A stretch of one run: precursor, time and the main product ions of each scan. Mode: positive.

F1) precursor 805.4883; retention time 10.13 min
strong (>30%): 415.177 471.243 527.300 528.300
medium (5-30%): 220.108 416.179 472.241 527.361 563.232 564.225 619.296 675.351 695.363 731.417

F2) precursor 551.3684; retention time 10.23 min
strong (>30%): 164.051 233.173 247.264 261.978 268.309 290.072 302.700 382.339 401.662 429.162 441.234 486.883 549.479 551.362

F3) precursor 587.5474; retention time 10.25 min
strong (>30%): 211.058 587.546
medium (5-30%): 166.094 177.090 183.076 193.046 207.133 209.149 241.286 310.213 344.131 419.234 479.257 531.369

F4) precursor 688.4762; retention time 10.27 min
strong (>30%): 688.474
medium (5-30%): 251.089 290.131 306.138 308.154 309.153 514.379 516.335 549.487 551.509 628.454 629.454 685.436 686.453

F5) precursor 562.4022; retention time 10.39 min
strong (>30%): 282.278 307.107 310.309 363.172 419.233 559.523 560.511
medium (5-30%): 90.978 291.157 309.330 364.175 420.233 476.298 515.327

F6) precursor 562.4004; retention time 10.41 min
strong (>30%): 281.296 282.279 310.310 363.174 419.232 559.518 560.524
medium (5-30%): 176.067 307.110 309.326 311.321 327.336 475.296 560.109

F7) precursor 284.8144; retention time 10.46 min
strong (>30%): 146.061 175.064 186.055 188.073
medium (5-30%): 117.037 122.082 147.069 184.114 187.067 189.077 200.072 201.075 202.088 230.890

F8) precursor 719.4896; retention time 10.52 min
strong (>30%): 577.519 578.518 719.484
medium (5-30%): 117.095 206.137 235.166 322.725 331.244 381.306 575.507 579.519 679.030 689.425 717.520

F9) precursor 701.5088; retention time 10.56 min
strong (>30%): 701.508
medium (5-30%): 119.089 157.121 215.146 218.195 281.096 354.220 401.213 601.398 677.440 681.976 699.452 699.577 699.984

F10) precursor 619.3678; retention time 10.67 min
strong (>30%): 619.368
medium (5-30%): 66.890 87.043 175.035 177.088 212.099 243.944 300.291 335.217 459.278 483.386 538.442 573.370 574.370

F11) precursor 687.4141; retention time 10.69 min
strong (>30%): 687.415
medium (5-30%): 90.980 120.966 252.083 282.288 284.813 294.928 310.095 341.342 549.484 570.351 622.286 647.581 685.437

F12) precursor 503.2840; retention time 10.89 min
strong (>30%): 457.279 503.285
medium (5-30%): 174.059 175.034 176.063 184.893 193.084 270.975 300.982 301.220 324.898 334.215 373.245 466.325

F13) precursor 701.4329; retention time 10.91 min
strong (>30%): 701.432
weak (<5%): 116.957 117.091 145.087 176.067 177.120 194.842 226.952 409.274 537.705 539.809 635.450 644.361 698.952

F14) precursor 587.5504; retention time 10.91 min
strong (>30%): 587.549
medium (5-30%): 82.944 99.084 117.089 161.018 176.064 309.168 315.139 371.082 387.994 451.049 502.190 505.340 583.349

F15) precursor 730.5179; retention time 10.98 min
strong (>30%): 727.463 730.522
medium (5-30%): 153.054 159.131 184.888 200.088 254.919 264.177 286.989 527.354 591.539 597.422 618.399 728.514

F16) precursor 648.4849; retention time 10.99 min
strong (>30%): 188.107 190.126 286.141 304.151 332.153 378.230 407.224 439.299 491.365 518.345 535.328 587.498 646.441
medium (5-30%): 226.944

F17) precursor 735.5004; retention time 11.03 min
strong (>30%): 239.094 735.493
medium (5-30%): 164.016 165.108 211.095 303.892 408.747 421.285 469.321 497.272 647.428 673.453 733.493 733.579

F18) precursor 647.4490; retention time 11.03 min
strong (>30%): 647.446
medium (5-30%): 216.920 218.922 226.955 229.069 318.884 381.272 406.221 408.261 434.291 462.277 574.414 605.658 645.535

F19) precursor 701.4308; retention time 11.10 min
strong (>30%): 226.952 645.361 699.417 701.428
medium (5-30%): 158.965 187.077 293.189 342.221 394.733 589.308 646.374 647.536 663.359 698.451

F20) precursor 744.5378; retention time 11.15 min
strong (>30%): 744.536
medium (5-30%): 85.019 164.006 181.895 184.078 388.102 537.362 607.655 617.495 634.433 700.415 701.425 742.468 742.533

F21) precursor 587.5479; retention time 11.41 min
strong (>30%): 587.548
medium (5-30%): 176.070 216.917 254.887 257.107 268.958 317.940 352.961 459.326 460.325 513.068 513.424 575.032 585.380

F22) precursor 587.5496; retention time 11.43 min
strong (>30%): 587.549
medium (5-30%): 135.003 176.069 218.926 226.949 265.206 287.165 317.153 317.936 338.092 403.264 470.225 566.375 585.521

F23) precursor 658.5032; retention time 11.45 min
strong (>30%): 658.502
medium (5-30%): 225.076 546.380 601.438 656.484
weak (<5%): 158.962 189.056 207.061 223.793 226.951 434.250 547.378 548.385 549.343

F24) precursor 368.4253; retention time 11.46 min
strong (>30%): 368.429
medium (5-30%): 107.090 162.999 176.067 177.006 183.182 184.177 184.896 199.133 235.087 292.152 324.328 349.329 350.318

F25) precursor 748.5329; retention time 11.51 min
strong (>30%): 688.516 702.404 748.529
medium (5-30%): 158.965 175.035 176.068 252.879 322.911 666.530 689.517 689.553 703.400 744.533 746.425

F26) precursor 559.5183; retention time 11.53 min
strong (>30%): 559.517
medium (5-30%): 90.976 120.091 120.988 158.966 176.068 226.953 238.163 337.169 411.001 466.177 515.317 516.325 557.445

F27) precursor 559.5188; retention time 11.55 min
strong (>30%): 559.517
medium (5-30%): 90.977 113.867 121.990 158.964 216.924 225.041 243.969 266.915 299.184 354.985 362.084 554.156 557.443

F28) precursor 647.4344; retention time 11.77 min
strong (>30%): 608.421 609.424
medium (5-30%): 139.115 162.051 215.823 232.891 240.028 286.854 404.193 414.291 524.017 609.526 626.431 647.441

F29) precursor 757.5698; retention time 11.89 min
strong (>30%): 216.919 218.924 757.574
medium (5-30%): 226.952 270.954 286.188 317.245 335.203 355.070 356.067 391.930 393.238 429.084 564.928

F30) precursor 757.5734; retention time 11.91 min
strong (>30%): 216.923 757.571
medium (5-30%): 174.046 175.030 226.954 227.133 293.861 338.978 344.033 355.072 365.953 409.773 587.047 733.490

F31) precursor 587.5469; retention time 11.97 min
strong (>30%): 474.317 587.549
medium (5-30%): 115.077 162.059 177.133 186.058 216.924 226.952 283.267 319.239 418.244 445.370 585.399 585.539

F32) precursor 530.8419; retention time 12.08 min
strong (>30%): 226.952
medium (5-30%): 90.976 119.085 158.967 159.970 191.010 193.045 228.958 270.989 377.230 386.190 394.300 396.062 402.828

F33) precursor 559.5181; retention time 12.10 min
strong (>30%): 158.964 559.516
medium (5-30%): 90.977 135.004 164.016 184.887 218.923 226.953 242.850 284.312 357.149 368.997 520.361 556.469

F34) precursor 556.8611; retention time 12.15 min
strong (>30%): 134.019 158.965 190.024 216.922 218.926 252.964 284.815 300.977 322.972 323.905 350.914 355.160 457.279 553.898

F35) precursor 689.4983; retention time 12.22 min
strong (>30%): 577.372 689.497
medium (5-30%): 158.964 176.065 200.958 220.926 226.952 284.903 465.324 466.251 508.513 550.918 686.451 687.444

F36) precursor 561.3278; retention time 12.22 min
strong (>30%): 559.383 559.516 561.327
medium (5-30%): 107.966 135.006 162.051 175.031 176.064 226.962 229.822 286.203 515.329 516.316 558.446

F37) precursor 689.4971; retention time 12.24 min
strong (>30%): 689.499
medium (5-30%): 135.005 162.057 200.954 216.924 226.952 239.056 239.151 366.195 485.061 577.366 579.384 611.551 686.436

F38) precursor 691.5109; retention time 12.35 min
strong (>30%): 689.498 691.512
medium (5-30%): 90.978 216.922 408.103 417.973 578.360 579.388 580.394 611.385 647.763 689.362 689.450 689.623

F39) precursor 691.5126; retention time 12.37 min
strong (>30%): 689.498 691.512
medium (5-30%): 90.974 216.920 226.949 579.387 580.389 689.445
weak (<5%): 88.046 260.045 364.991 419.271 590.427 623.417

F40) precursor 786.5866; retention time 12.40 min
strong (>30%): 786.586
medium (5-30%): 184.894 226.950 287.195 312.042 353.162 383.947 473.282 514.059 515.995 516.293 522.986 705.211 784.575

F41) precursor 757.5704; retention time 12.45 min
strong (>30%): 757.573
medium (5-30%): 158.964 204.132 226.002 226.951 232.900 242.078 281.053 299.059 355.066 359.028 406.319 429.085 503.113

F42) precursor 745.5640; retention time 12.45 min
strong (>30%): 745.561
medium (5-30%): 148.963 162.049 200.116 216.925 246.085 308.009 437.872 439.154 551.510 576.149 702.434 742.497 743.678

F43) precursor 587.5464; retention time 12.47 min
strong (>30%): 587.547
medium (5-30%): 54.054 132.989 158.960 190.924 200.957 216.923 226.950 322.999 337.985 347.187 367.771 385.183 459.318

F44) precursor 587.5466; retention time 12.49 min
strong (>30%): 158.963 587.548
medium (5-30%): 151.073 184.895 226.947 227.177 230.983 299.908 312.043 323.951 329.181 353.898 584.864 585.515

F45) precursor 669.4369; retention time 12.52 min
strong (>30%): 226.953 669.440
medium (5-30%): 87.049 215.141 216.926 298.974 362.922 387.962 389.290 401.162 468.873 503.808 602.741 667.561

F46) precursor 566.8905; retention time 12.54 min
strong (>30%): 158.962 226.951
medium (5-30%): 90.975 90.993 162.054 176.065 272.974 281.295 282.283 309.322 330.348 437.389 503.486 551.547

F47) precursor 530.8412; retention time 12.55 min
strong (>30%): 226.951
medium (5-30%): 50.958 158.965 175.034 176.068 191.031 197.018 200.952 227.969 279.007 298.032 390.947 465.414 488.188

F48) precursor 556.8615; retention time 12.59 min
strong (>30%): 135.005 158.965 159.977 161.017 214.959 226.949 284.809 294.937 298.028 356.067 418.497 517.068 553.347 554.884

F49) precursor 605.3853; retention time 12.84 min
strong (>30%): 537.397 538.402 603.406
medium (5-30%): 109.103 134.065 163.147 221.083 426.175 433.395 438.288 516.208 537.327 539.406 562.381

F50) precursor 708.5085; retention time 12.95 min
strong (>30%): 495.263 551.329 607.393 608.393 663.457 664.460
medium (5-30%): 190.121 350.155 496.265 552.331 553.335 609.396 664.515 708.507

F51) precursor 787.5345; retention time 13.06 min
strong (>30%): 124.087
medium (5-30%): 122.099 123.061 125.085 127.098 130.160 157.124 195.008 203.133 551.333 551.420 552.326 607.402 664.453

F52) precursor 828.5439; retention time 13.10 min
strong (>30%): 166.097
medium (5-30%): 124.084 128.084 148.087 163.103 165.115 168.116 226.950 420.885 498.857 602.388 663.454 685.461 688.452

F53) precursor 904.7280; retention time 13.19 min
strong (>30%): 226.952 242.284 362.932 430.914 498.899 607.390 663.442
medium (5-30%): 158.966 241.177 247.172 294.941 326.065 415.222 702.862

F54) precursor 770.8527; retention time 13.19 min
strong (>30%): 226.952 362.924 430.911
medium (5-30%): 86.098 111.088 140.064 158.965 294.938 298.025 336.909 363.925 498.827 498.899 601.486

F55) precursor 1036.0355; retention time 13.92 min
strong (>30%): 115.036 943.989 944.992
medium (5-30%): 116.049 447.491 517.490 544.904 699.856 746.281 795.189 859.784 864.880 945.947 946.016

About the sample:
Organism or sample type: Staphylococcus aureus
Instrument: maXis
Preparation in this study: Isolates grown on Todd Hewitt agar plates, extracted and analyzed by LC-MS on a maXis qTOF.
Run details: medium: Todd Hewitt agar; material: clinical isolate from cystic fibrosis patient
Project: CF Strains Todd Hewitt Agar
Tags: Cystic fibrosis, bacterial isolates
